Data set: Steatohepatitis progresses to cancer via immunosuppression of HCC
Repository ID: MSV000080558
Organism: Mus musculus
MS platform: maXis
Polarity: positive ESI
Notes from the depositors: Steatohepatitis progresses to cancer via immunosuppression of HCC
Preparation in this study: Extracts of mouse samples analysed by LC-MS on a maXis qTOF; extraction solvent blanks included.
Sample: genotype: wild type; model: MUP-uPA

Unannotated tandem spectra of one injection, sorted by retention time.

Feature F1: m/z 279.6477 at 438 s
strong (>30%): 184.0740 104.1084 180.9589 198.9712 240.1000
medium (5-30%): 112.9923 139.0331 125.0008 228.9818 271.1472 241.0985 118.9218 154.9433 210.9668 136.9318 181.0272 250.1136 167.0433 130.0351 163.0163 272.9970 123.1198 216.9724 224.1067 183.2296 91.0500 95.0872 131.0000

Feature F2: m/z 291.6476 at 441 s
strong (>30%): 104.1080 184.0724 240.1002 118.9217 112.9920 162.9458 172.9541 198.9655 91.0557
medium (5-30%): 125.0023 254.9905 228.9784 105.1115 226.0269 241.1041 79.0575 149.0324 149.0112 281.3089 154.9415 192.9550 158.0404 290.1401 136.9298 185.0808 210.9680 190.9738

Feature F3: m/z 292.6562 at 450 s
strong (>30%): 240.1009 184.0734
medium (5-30%): 241.1016 125.0015 162.9475 136.9313 192.9579 104.1091 216.9766 89.9475 180.9620 283.1585 95.0907 171.0440 198.9701 205.9395 253.1282 284.1633 86.0999 263.1327 256.1325 93.0692 150.0392 195.9211 287.9814 195.0680 166.0655 239.9561

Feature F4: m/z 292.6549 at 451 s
strong (>30%): 240.0999 184.0746 136.9298 124.9997 213.9467 209.0776 240.0300 104.1062 226.9338 280.9233 118.9236 154.9412 243.9604
medium (5-30%): 187.1179 230.9696 139.0320 158.0411 85.1039 189.0127 107.0861 217.0693 284.1500 138.9357 174.9111 223.0947 275.1256 95.0877 145.0989

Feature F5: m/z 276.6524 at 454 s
strong (>30%): 184.0670 136.9346 255.9989 85.1047 162.9510 108.0824 274.0090 268.1612 254.9976 127.1530 155.9446 257.0980 274.0404 109.1018 228.9774 180.9571 208.9355 104.1081 149.0396 197.0330 121.0920 149.1287 209.9355 222.9442 182.9651 199.9828 273.9715 130.9954

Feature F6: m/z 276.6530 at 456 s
strong (>30%): 184.0744 240.0939 118.9223 270.9717 256.0003 209.0864 256.0366 185.1074 172.9486 135.0796 229.1302 246.1365 136.9289 173.1357 205.1010 155.1802 190.9622 274.0078
medium (5-30%): 132.0088 140.9233 172.0087 180.9628 222.0296 135.1187

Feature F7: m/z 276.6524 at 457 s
strong (>30%): 95.0863 210.9691 184.0810 163.0114 226.1796 123.1192 158.0388 173.1372 138.1409 162.9493 228.9837 244.1327 85.0663
medium (5-30%): 124.1079 218.1035 229.9204 146.0486 169.1259 241.0021 153.0905 192.9562 231.9721 120.9166 154.9457 161.0972 181.1220 205.1575 239.9719

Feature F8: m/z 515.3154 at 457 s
strong (>30%): 459.2476 515.3143 104.1075
medium (5-30%): 460.2502 313.2743 146.9812 86.0993 184.0745 478.3333
weak (<5%): 314.2766 496.3418 162.9473 105.1097 339.2957

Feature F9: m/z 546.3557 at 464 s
strong (>30%): 184.0731 546.3525 544.3360
medium (5-30%): 104.1082 339.2830 485.2615 86.0995 125.0002 146.9793
weak (<5%): 340.2940 185.0777 147.1199 543.3531 177.1635 435.3735 527.3338 359.3038 223.1775 317.2129 444.3538 543.2797 501.3443 486.3060 543.8613 277.2231 543.7943 526.9934 329.1115

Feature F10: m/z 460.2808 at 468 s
strong (>30%): 460.2784 417.2371
medium (5-30%): 418.2383 176.9941 457.7777 136.9340
weak (<5%): 399.2292 337.2686 266.2864 451.2139 118.9197 433.1970 154.9462 434.2090 120.9629 192.9559 228.9779 210.9698 308.9471 219.1398 401.2350 458.2906 119.0845 134.1140 327.2625 441.2842 279.1630 316.9924

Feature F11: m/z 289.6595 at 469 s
strong (>30%): 240.1005 184.0748
medium (5-30%): 256.0042 288.1392 196.9279 104.1076 265.2522 214.9414 135.1161 241.1029 165.0233 206.9258 83.0881 277.1528 270.9669 257.0061 189.0054 255.0126 181.0329 259.0110 240.0706 258.1091 81.0684 274.9654 213.0443 97.1044

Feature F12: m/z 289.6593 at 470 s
strong (>30%): 240.0980 184.0730 256.0030
medium (5-30%): 86.0974 125.0001 104.1061 274.0186 237.9916 196.9287 93.0726 270.9727 288.1407 281.1561 181.0237 135.1191 165.0279 257.9977 252.9547 83.0889 174.9904 232.9478 238.9961 265.2494 269.0034 257.0103 170.9159 109.1034 199.0391

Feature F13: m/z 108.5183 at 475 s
strong (>30%): 87.0056 96.0083
medium (5-30%): 106.0153 97.9504 98.0152

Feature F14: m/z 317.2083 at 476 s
strong (>30%): 317.2065
medium (5-30%): 184.0725 247.0022 263.2263 149.0686 300.1866 176.0713 214.0883 225.2211 297.6820 156.1531 232.9457 279.0905 299.2598 300.1445 95.0484 97.1035 127.0401 81.0697 253.2113 167.1822 256.0066 265.2423 167.0260 286.9728 295.1226 308.1339 159.0424

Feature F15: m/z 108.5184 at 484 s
strong (>30%): 87.0049
medium (5-30%): 95.0139 79.0006

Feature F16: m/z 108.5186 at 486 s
strong (>30%): 98.5134
medium (5-30%): 87.0055 86.5103 96.0104 95.5132
weak (<5%): 99.3450

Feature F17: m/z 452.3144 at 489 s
strong (>30%): 452.3113 280.2977 450.3599
medium (5-30%): 95.0889 449.3175 435.3041 378.2740 314.2774 83.0511 180.0330 298.3397 399.2965 121.1004 159.1160 189.1685 162.0218 450.2823 433.3021 85.0328 415.2849 195.1388 355.2385 281.3033 417.3382 111.1173 246.1936 299.1996 305.2334

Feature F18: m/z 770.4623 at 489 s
strong (>30%): 770.4654 605.4009 445.3664
medium (5-30%): 623.4044 752.4485 606.4073 520.3843 677.4249 179.0502 403.3550 446.3641 607.4161 137.0615 197.0645 447.3841 767.5239 485.3410 151.0747 289.2881 754.4524 767.4255 768.4471 545.3981 317.1877 100.8745 385.3577
weak (<5%): 753.4888 767.4673

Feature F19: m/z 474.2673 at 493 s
strong (>30%): 431.2506 313.2769 457.3104 432.2614 152.0305
medium (5-30%): 201.0032 472.3732 413.2487 91.0402 355.2838 239.2390 97.0310 183.0627 471.2686 341.2601 176.9951 471.3520 127.0369 184.0010 428.3560 430.7996 201.0804 139.0231 222.8656 227.1451 291.1903 415.1909 120.9665

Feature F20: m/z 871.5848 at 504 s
strong (>30%): 482.3246 341.3050
medium (5-30%): 483.3304 342.3083 464.3179 484.3316 310.3095
weak (<5%): 421.2695

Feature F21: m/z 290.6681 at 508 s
strong (>30%): 167.1794 240.0996 188.9225 184.0769 104.1054 171.0328 216.9341 233.9234 136.9323 194.0402 288.9648 112.9922 282.1666 278.1234 164.9809 214.9496 238.0817 288.1271 256.0000 256.9571 198.0850 193.9622 267.2680 172.9576 183.2188 273.0001 88.0409 239.0484

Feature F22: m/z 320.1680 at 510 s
strong (>30%): 299.6767 291.1685 184.0743 240.0943 300.1769 309.1620
medium (5-30%): 310.1521 303.2287 314.0267 95.0869 257.9970 318.3027 302.1278 216.9738 104.1062 192.9583 239.9945 124.9999 210.9589 281.8479 214.9627 282.1728 109.1038 254.9594 316.0225 272.9654 125.0484 113.1378

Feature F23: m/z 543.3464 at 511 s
strong (>30%): 487.2800 104.1079 543.3447
medium (5-30%): 488.2825 146.9820 341.3050 86.0980 184.0728
weak (<5%): 541.3460 477.2289 524.3749 342.3130 105.1100 489.2856 506.3598 443.2504 507.3637

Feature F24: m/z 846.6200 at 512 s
strong (>30%): 546.3544 487.2804
medium (5-30%): 547.3587 488.2843 104.1081
weak (<5%): 548.3616 341.3056 146.9814 548.2955

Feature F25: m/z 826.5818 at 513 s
strong (>30%): 526.3147 341.3056
medium (5-30%): 527.3179 421.2744 342.3078 354.3044 106.0503 508.3061 155.0112 88.0409 528.3139 173.0206
weak (<5%): 422.2754 509.3096 526.2197 343.3141 529.3394 525.2245 242.0392 260.0487 186.0178 486.3317 509.3843 166.0856 267.2728 341.2245 522.2903 531.2532

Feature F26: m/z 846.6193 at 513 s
strong (>30%): 546.3532 547.3554
medium (5-30%): 487.2828 807.9946 548.2999 488.2776 104.1077 543.2675 341.3037
weak (<5%): 844.5355 846.6095 159.0887 526.3203 673.3463 116.0678 187.1478 188.9416 545.2051 545.5189 548.1394 842.6005 279.1981 623.0322 275.1287 388.2155 293.2046 548.3582 436.1823

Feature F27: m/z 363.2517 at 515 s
strong (>30%): 363.2494
medium (5-30%): 131.0807 329.1543 361.2661 290.2083 170.1497 135.0819 149.0935 256.9774 308.1285 109.1030 221.0231 347.1729 151.9929 223.1313 331.2581 344.2729 91.0548 361.2358 161.1375 185.1292 196.1103 316.9565 320.1213 315.2516 97.0660 136.9338 214.9590

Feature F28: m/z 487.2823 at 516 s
strong (>30%): 361.2765 485.2638 485.3185 201.0535 183.0400
medium (5-30%): 287.2372 155.0088 469.2758 269.2294 362.2730 119.0870 203.1784 484.3134 288.2468 121.1057 149.0008 313.2715 189.1635 127.0160 245.2241 83.0486 138.0532 343.2664 147.1135 431.3553 243.2126 85.0640 270.2289

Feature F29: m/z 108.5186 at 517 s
strong (>30%): 77.9993 107.0148 87.0055 89.0078

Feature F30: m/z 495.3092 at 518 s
strong (>30%): 155.0102 229.0468 495.3059 173.0204 327.2898
medium (5-30%): 98.9857 247.0587 109.1037 249.2562 481.2890 229.0193 123.1192 328.2881 156.0176 463.2813
weak (<5%): 83.0862 184.0756 95.0864 174.0250 421.2686 151.1507 493.3548 230.0481 111.1209 157.0172 493.3153 305.2922 493.3900
